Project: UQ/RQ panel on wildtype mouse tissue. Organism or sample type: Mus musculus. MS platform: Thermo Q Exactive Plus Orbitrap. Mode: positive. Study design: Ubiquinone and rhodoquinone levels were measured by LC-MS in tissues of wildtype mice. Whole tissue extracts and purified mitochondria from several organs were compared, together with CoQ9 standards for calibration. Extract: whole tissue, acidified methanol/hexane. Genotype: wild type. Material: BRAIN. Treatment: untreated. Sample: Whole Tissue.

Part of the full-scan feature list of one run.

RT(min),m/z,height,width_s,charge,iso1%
5.63,604.608,2.8e4,20,-,-
5.65,942.829,3.5e4,4,-,-
5.65,790.617,3.0e4,5,-,-
5.65,917.795,2.8e4,3,-,-
5.66,871.742,8.1e4,9,1,73
5.66,950.561,6.8e4,9,-,-
5.66,898.763,6.1e4,14,-,-
5.66,914.782,4.6e4,13,-,-
5.66,787.474,4.2e4,5,-,-
5.66,923.767,3.6e4,17,-,-
5.66,614.485,2.6e4,22,1,52
5.66,899.755,2.5e4,12,-,-
5.67,897.748,9.3e4,18,-,-
5.67,888.778,7.9e4,8,-,-
5.67,916.813,7.7e4,7,-,-
5.67,613.616,5.3e4,42,-,-
5.67,936.714,3.9e4,27,-,-
5.67,639.339,3.7e4,7,-,-
5.67,707.477,3.0e4,77,-,-
5.67,972.757,2.8e4,10,-,-
5.67,716.559,2.7e4,89,-,-
5.67,953.706,2.6e4,15,-,-
5.67,991.647,2.6e4,9,1,72
5.67,701.392,2.5e4,15,-,-
5.67,875.486,2.5e4,9,-,-
5.67,885.556,2.4e4,10,-,-
5.68,889.769,2.7e4,5,-,-
5.69,890.800,5.5e4,9,-,-
5.69,809.582,3.4e4,12,-,-
5.69,862.739,3.2e4,5,-,-
5.69,774.574,3.1e4,48,-,-
5.69,679.476,2.9e4,10,-,-
5.70,862.754,3.0e4,6,-,-
5.70,737.471,2.6e4,6,-,-
5.71,937.739,7.5e4,31,-,-
5.71,884.590,4.7e4,6,-,-
5.71,836.551,4.3e4,7,-,-
5.71,822.655,2.9e4,4,-,-
5.73,751.508,3.2e4,6,-,-
5.74,790.620,3.2e4,46,-,-
5.75,917.692,5.0e4,5,-,-
5.75,778.572,4.0e4,81,1,44
5.75,848.657,3.2e4,22,-,-
5.75,991.632,2.9e4,4,-,-
5.75,611.353,2.6e4,10,-,-
5.75,977.607,2.6e4,4,-,-
5.75,854.484,2.4e4,62,-,-
5.79,750.526,3.5e4,12,1,70
5.79,611.632,2.8e4,26,-,-
5.79,621.627,2.4e4,10,-,-
5.83,920.737,4.5e4,6,-,-
5.83,804.566,3.4e4,19,-,-
5.83,941.723,2.8e4,10,1,73
5.83,748.542,2.7e4,12,-,-
5.83,887.714,2.5e4,6,-,-
5.84,627.398,2.5e4,7,-,-
5.84,723.498,2.5e4,7,-,-
5.85,636.666,3.4e4,6,1,48
5.87,920.721,5.8e4,60,-,-
5.87,950.560,5.8e4,5,-,-
5.87,859.470,3.6e4,18,-,-
5.87,754.548,3.1e4,6,-,-
5.87,892.671,3.0e4,11,-,-
5.87,822.648,3.0e4,4,-,-
5.87,996.692,2.7e4,4,-,-
5.87,747.579,2.6e4,6,-,-
5.87,795.527,2.5e4,18,-,-
5.88,834.583,5.1e4,12,-,-
5.88,993.601,5.0e4,10,-,-
5.88,933.713,4.4e4,29,-,-
5.88,917.685,4.1e4,6,-,-
5.88,890.519,3.8e4,27,-,-
5.88,916.792,3.2e4,10,-,-
5.88,969.651,2.9e4,17,-,-
5.88,926.713,2.5e4,7,-,-
5.88,820.619,2.5e4,12,-,-
5.88,638.654,2.4e4,20,-,-
5.90,751.517,2.8e4,14,-,-
5.91,727.411,3.7e4,11,-,-
5.92,918.820,2.7e4,8,-,-
5.93,870.733,4.6e4,18,-,-
5.94,808.572,6.1e4,108,-,-
5.94,702.543,4.1e4,69,-,-
5.94,812.610,3.0e4,18,-,-
5.94,837.556,2.6e4,7,-,-
5.94,723.503,2.5e4,12,-,-
5.95,836.541,4.2e4,17,-,-
5.95,933.692,4.1e4,4,-,-
5.95,996.685,2.8e4,12,-,-
5.96,832.575,5.1e4,49,-,-
5.96,814.504,3.3e4,36,-,-
5.97,853.465,2.9e4,27,-,-
5.98,768.554,4.2e4,71,-,-
5.98,785.597,2.5e4,34,-,-
5.99,614.627,5.9e4,73,-,-
5.99,891.686,5.3e4,52,1,63
5.99,933.724,4.2e4,6,-,-
5.99,649.437,3.1e4,75,-,-
5.99,931.673,3.0e4,10,-,-
5.99,779.154,2.9e4,4,1,74
6.00,747.576,2.5e4,10,-,-
6.01,774.566,2.7e4,10,-,-
6.01,828.703,2.5e4,30,-,-
6.02,804.563,3.5e4,17,1,54
6.02,771.642,3.4e4,9,1,50
6.03,729.558,3.1e4,11,-,-
6.04,732.424,5.3e4,16,1,23
6.04,787.465,4.6e4,34,-,-
6.04,772.532,3.2e4,53,-,-
6.04,812.616,2.8e4,22,-,-
6.04,875.494,2.4e4,11,-,-
6.05,950.528,6.0e4,11,-,-
6.05,776.436,5.1e4,42,-,-
6.05,931.684,4.2e4,26,-,-
6.05,750.523,3.6e4,49,-,-
6.05,918.679,3.1e4,8,-,-
6.05,970.699,2.5e4,22,-,-
6.06,885.727,3.0e4,6,-,-
6.07,899.777,3.0e4,11,1,51
6.08,923.598,7.1e4,17,-,-
6.08,993.600,5.4e4,14,-,-
6.08,858.670,4.1e4,27,-,-
6.08,868.710,3.6e4,22,-,-
6.08,639.353,3.5e4,60,-,-
6.08,994.591,3.3e4,14,-,-
6.08,933.556,3.2e4,67,-,-
6.08,803.482,3.0e4,8,-,-
6.08,822.651,2.9e4,30,-,-
6.08,930.734,2.8e4,10,-,-
6.10,612.553,3.1e4,5,-,-
6.11,612.609,6.7e4,9,-,-
6.11,834.598,5.0e4,5,-,-
6.11,626.574,2.5e4,20,-,-
6.14,666.609,4.6e4,22,-,-
6.16,837.560,2.5e4,7,-,-
6.17,885.712,4.7e4,5,-,-
6.17,933.724,3.8e4,6,-,-
6.17,972.756,2.5e4,17,-,-
6.18,886.698,2.8e4,5,-,-
6.19,863.648,2.8e4,6,-,-
6.19,880.724,2.8e4,4,-,-
6.19,918.695,2.5e4,6,-,-
6.19,865.686,2.4e4,20,-,-
6.22,615.586,4.5e4,5,-,-
6.22,834.584,4.0e4,42,-,-
6.22,836.553,3.0e4,3,-,-
6.23,654.608,3.6e4,38,-,-
6.23,611.589,3.6e4,7,-,-
6.23,793.551,2.7e4,10,-,-
6.24,950.563,6.1e4,5,-,-
6.24,993.648,5.3e4,6,-,-
6.24,933.692,3.8e4,7,-,-
6.24,892.689,3.8e4,12,-,-
6.24,859.492,3.2e4,5,-,-
6.24,885.724,3.1e4,15,-,-
6.24,915.699,3.0e4,37,-,-
6.24,939.755,2.9e4,34,-,-
6.24,903.517,2.5e4,10,-,-
6.24,933.552,2.5e4,7,-,-
6.25,763.617,2.4e4,2,-,-
6.27,943.722,3.9e4,15,1,73
6.27,754.528,2.4e4,5,-,-
6.28,922.779,6.5e4,8,-,-
6.28,923.794,6.3e4,4,-,-
6.29,927.752,3.3e4,6,-,-
6.29,611.574,3.3e4,6,-,-
6.29,636.591,3.3e4,12,1,53
6.29,670.622,3.1e4,15,-,-
6.29,694.636,3.0e4,40,1,52
6.29,804.561,2.8e4,6,-,-
6.32,896.742,6.4e4,20,-,-
6.32,924.798,4.2e4,6,-,-
6.32,807.569,4.0e4,31,-,-
6.32,933.717,3.7e4,3,-,-
6.32,918.687,3.5e4,8,-,-
6.32,732.540,3.1e4,4,-,-
6.32,812.620,2.8e4,19,-,-
6.32,901.724,2.7e4,6,-,-
6.32,868.724,2.5e4,4,-,-
6.34,732.554,3.3e4,33,-,-
6.34,903.747,2.5e4,11,-,-
6.35,950.563,6.2e4,6,-,-
6.35,754.516,3.0e4,7,-,-
6.35,683.385,2.9e4,9,-,-
6.35,994.684,2.6e4,5,-,-
6.36,897.751,7.4e4,20,-,-
6.36,898.772,5.1e4,10,1,64
6.37,919.719,8.6e4,50,-,-
6.37,610.587,8.4e4,31,-,-
6.37,894.720,6.7e4,57,-,-
6.37,902.690,4.6e4,60,-,-
6.37,683.365,4.1e4,19,-,-
6.37,868.711,4.0e4,23,-,-
6.37,886.717,3.3e4,8,-,-
6.37,863.627,3.2e4,15,-,-
6.37,831.471,3.0e4,38,-,-
6.37,933.558,2.9e4,6,-,-
6.37,693.469,2.8e4,7,1,39
6.37,833.567,2.7e4,5,-,-
6.37,729.526,2.6e4,10,-,-
6.37,837.565,2.6e4,7,-,-
6.37,723.483,2.4e4,5,-,-
6.37,820.605,2.4e4,33,1,49
6.37,614.491,2.4e4,65,-,-
6.38,688.523,2.7e4,116,-,-
6.39,736.556,5.4e4,125,-,-
6.39,732.425,4.9e4,38,-,-
6.39,872.774,3.6e4,11,-,-
6.40,933.693,3.2e4,6,-,-
6.43,934.706,2.4e4,5,-,-
6.44,908.672,3.9e4,57,-,-
6.44,803.483,3.0e4,31,-,-
6.44,636.598,2.6e4,4,-,-
6.45,859.492,3.0e4,22,-,-
6.45,751.506,2.6e4,13,-,-
6.46,611.590,2.8e4,21,-,-
6.46,723.503,2.6e4,15,-,-
6.48,649.437,3.0e4,31,-,-
6.48,767.509,2.5e4,23,-,-
6.48,604.611,2.5e4,18,-,-
6.48,763.615,2.4e4,13,-,-
6.52,787.612,3.7e4,29,-,-
6.53,937.733,4.9e4,33,1,56
6.53,787.465,4.4e4,17,-,-
6.53,836.570,3.5e4,14,1,65
6.53,898.761,3.4e4,10,-,-
6.53,655.383,3.2e4,24,-,-
6.53,751.519,3.1e4,21,-,-
6.53,884.556,3.0e4,5,-,-
6.53,915.702,2.8e4,14,-,-
6.53,804.567,2.7e4,10,-,-
6.53,793.553,2.6e4,25,-,-
6.53,969.648,2.5e4,27,-,-
6.53,927.727,2.5e4,10,-,-
6.53,996.690,2.4e4,15,-,-
6.54,950.531,5.1e4,17,-,-
6.54,946.722,3.8e4,18,-,-
6.54,727.412,3.7e4,13,-,-
6.54,892.695,3.2e4,36,-,-
6.54,918.698,2.8e4,13,-,-
6.54,636.597,2.6e4,4,-,-
6.55,615.586,4.4e4,15,-,-
6.55,931.685,3.4e4,22,1,45
6.55,754.524,3.0e4,27,-,-
6.55,952.689,3.0e4,31,-,-
6.55,881.643,2.7e4,10,-,-
6.55,858.672,2.7e4,31,-,-
6.55,774.570,2.5e4,26,-,-
6.55,886.730,2.4e4,6,-,-
6.56,614.626,5.3e4,42,-,-
6.56,995.698,4.0e4,28,-,-
6.56,732.534,3.4e4,9,-,-
6.56,605.418,2.4e4,60,-,-
6.57,923.628,4.6e4,6,-,-
6.57,910.708,4.2e4,25,-,-
6.59,850.684,2.5e4,49,1,55
6.59,679.475,2.5e4,10,-,-
6.65,923.628,4.2e4,5,1,60
6.65,993.604,3.8e4,6,-,-
6.66,950.562,4.5e4,16,-,-
6.66,787.461,2.9e4,7,-,-
6.68,884.559,2.8e4,14,-,-
6.68,918.705,2.5e4,26,-,-
6.68,864.511,2.4e4,10,-,-
6.69,693.462,2.6e4,25,1,29
6.71,664.621,4.1e4,34,-,-
6.72,952.680,2.4e4,12,-,-
6.73,732.537,2.7e4,7,-,-
6.75,787.471,2.8e4,26,-,-
6.75,864.485,2.8e4,12,-,-
6.75,859.470,2.7e4,12,-,-
6.75,707.478,2.5e4,20,-,-
6.79,682.636,3.1e4,37,-,-
6.79,652.631,2.7e4,26,1,48
6.81,834.596,2.9e4,5,-,-
6.83,880.627,5.9e4,31,1,53
6.83,923.599,3.7e4,4,1,53
6.83,727.411,2.9e4,15,-,-
6.84,993.604,2.9e4,7,-,-
6.89,880.619,4.8e4,6,-,-
6.89,933.722,2.9e4,5,1,32
6.90,949.558,5.8e4,4,-,-
6.90,937.725,3.4e4,11,-,-
6.91,615.586,3.9e4,4,-,-
6.91,923.628,3.6e4,14,-,-
6.91,912.736,2.4e4,13,-,-
6.92,869.709,4.1e4,12,-,-
6.94,933.719,2.5e4,15,-,-
6.95,950.562,3.1e4,7,-,-
6.95,993.605,2.9e4,3,-,-
6.95,968.645,2.8e4,20,-,-
6.95,864.486,2.7e4,14,-,-
6.96,638.614,2.5e4,22,-,-
7.02,610.617,3.1e4,17,-,-
7.05,949.526,5.3e4,9,-,-
7.10,993.606,2.9e4,7,-,-
7.15,950.531,3.8e4,34,-,-
7.15,935.728,2.9e4,26,-,-
7.15,951.693,2.8e4,28,-,-
7.15,937.732,2.4e4,9,-,-
7.17,923.629,2.8e4,4,-,-
7.17,832.566,2.6e4,9,-,-
7.23,610.634,3.5e4,4,-,-
7.27,750.524,2.5e4,28,-,-
7.28,610.616,3.1e4,22,-,-
7.28,626.666,2.6e4,12,-,-
7.32,923.596,3.3e4,18,-,-
7.40,750.519,2.4e4,12,-,-
7.46,923.760,2.4e4,44,1,60
7.48,889.524,3.5e4,53,-,-
7.49,679.482,2.5e4,53,-,-
7.50,951.680,2.6e4,4,-,-
7.57,797.546,4.0e4,5,-,-
7.57,786.606,3.8e4,105,-,-
7.57,950.538,3.2e4,9,-,-
7.57,750.527,2.5e4,5,-,-
7.60,832.564,3.3e4,33,-,-
7.64,834.587,3.4e4,78,-,-
7.68,935.730,2.8e4,12,-,-
7.69,640.592,2.8e4,115,-,-
7.75,638.603,3.1e4,6,-,-
7.77,666.639,3.1e4,36,-,-
7.80,797.544,4.3e4,23,-,-
7.80,638.613,3.3e4,18,-,-
7.84,950.531,3.0e4,43,-,-
7.84,864.489,2.4e4,32,-,-
7.94,949.526,6.3e4,57,-,-
7.94,923.594,3.4e4,29,1,49
7.94,951.694,2.6e4,8,-,-
7.94,995.699,2.5e4,7,-,-
7.94,935.701,2.5e4,15,-,-
8.03,732.550,2.7e4,75,-,-
8.04,787.486,3.8e4,40,-,-
8.05,951.693,3.1e4,3,-,-
8.06,797.544,4.2e4,29,-,-
8.06,846.510,2.7e4,7,-,-
8.06,791.540,2.5e4,5,-,-
8.06,907.681,4.2e4,39,-,-
8.06,913.728,2.4e4,6,-,-
8.08,935.731,2.8e4,1,-,-
8.08,750.526,2.6e4,32,-,-
8.08,910.707,2.4e4,30,-,-
8.09,758.468,5.2e4,45,-,-
8.09,937.734,2.7e4,46,-,-
8.10,907.263,9.2e4,10,1,84
8.11,864.490,2.4e4,7,-,-
8.14,949.551,5.5e4,2,-,-
8.14,922.746,2.5e4,2,1,91
8.15,846.512,2.8e4,21,-,-
8.15,614.624,3.3e4,28,-,-
8.15,923.596,3.3e4,7,-,-
8.15,967.652,3.1e4,3,-,-
8.15,935.699,2.7e4,9,1,46
8.17,867.699,3.1e4,5,-,-
8.17,869.717,3.0e4,19,1,56
8.17,892.686,2.6e4,1,-,-
8.17,951.691,2.6e4,15,1,46
8.17,910.265,2.5e4,8,-,-
8.19,638.614,2.5e4,8,-,-
8.19,812.626,2.4e4,3,-,-
8.20,835.590,3.0e4,2,-,-
8.21,909.698,3.1e4,1,-,-
8.21,833.567,2.5e4,7,-,-
8.22,750.525,2.4e4,8,-,-
8.24,935.730,2.4e4,2,-,-
8.25,723.509,2.5e4,16,-,-
8.26,638.613,2.5e4,6,-,-
8.26,812.626,2.6e4,10,-,-
8.26,732.424,2.4e4,12,-,-
8.27,891.692,3.4e4,45,-,-
8.27,864.490,2.6e4,13,-,-
8.27,923.597,2.6e4,8,-,-
8.27,836.592,2.5e4,2,-,-
8.28,879.601,3.1e4,2,-,-
8.29,879.610,3.5e4,5,-,-
8.30,935.699,2.4e4,9,-,-
8.33,920.725,2.4e4,9,-,-
8.38,891.698,2.4e4,4,-,-
8.38,833.570,2.8e4,10,-,-
8.42,967.646,3.4e4,31,-,-
8.42,923.597,2.9e4,7,-,-
8.43,750.527,2.5e4,12,-,-
8.44,610.617,3.4e4,49,-,-
8.45,949.526,6.0e4,31,1,49
8.45,889.528,3.6e4,33,1,30
8.45,935.727,3.1e4,1,-,-
8.45,937.735,2.7e4,3,-,-
8.45,908.683,2.5e4,1,-,-
8.46,867.699,2.7e4,6,-,-
8.46,891.692,2.7e4,12,-,-
8.47,911.712,2.7e4,4,-,-
8.48,922.751,2.6e4,6,-,-
8.49,610.618,3.6e4,1,-,-
8.50,736.557,4.6e4,11,1,45
8.51,610.634,3.3e4,1,1,50
8.51,635.464,2.5e4,24,-,-
8.53,638.616,2.5e4,4,-,-
8.55,950.528,2.8e4,8,-,-
8.55,935.699,2.4e4,9,-,-
8.57,923.596,2.6e4,7,-,-
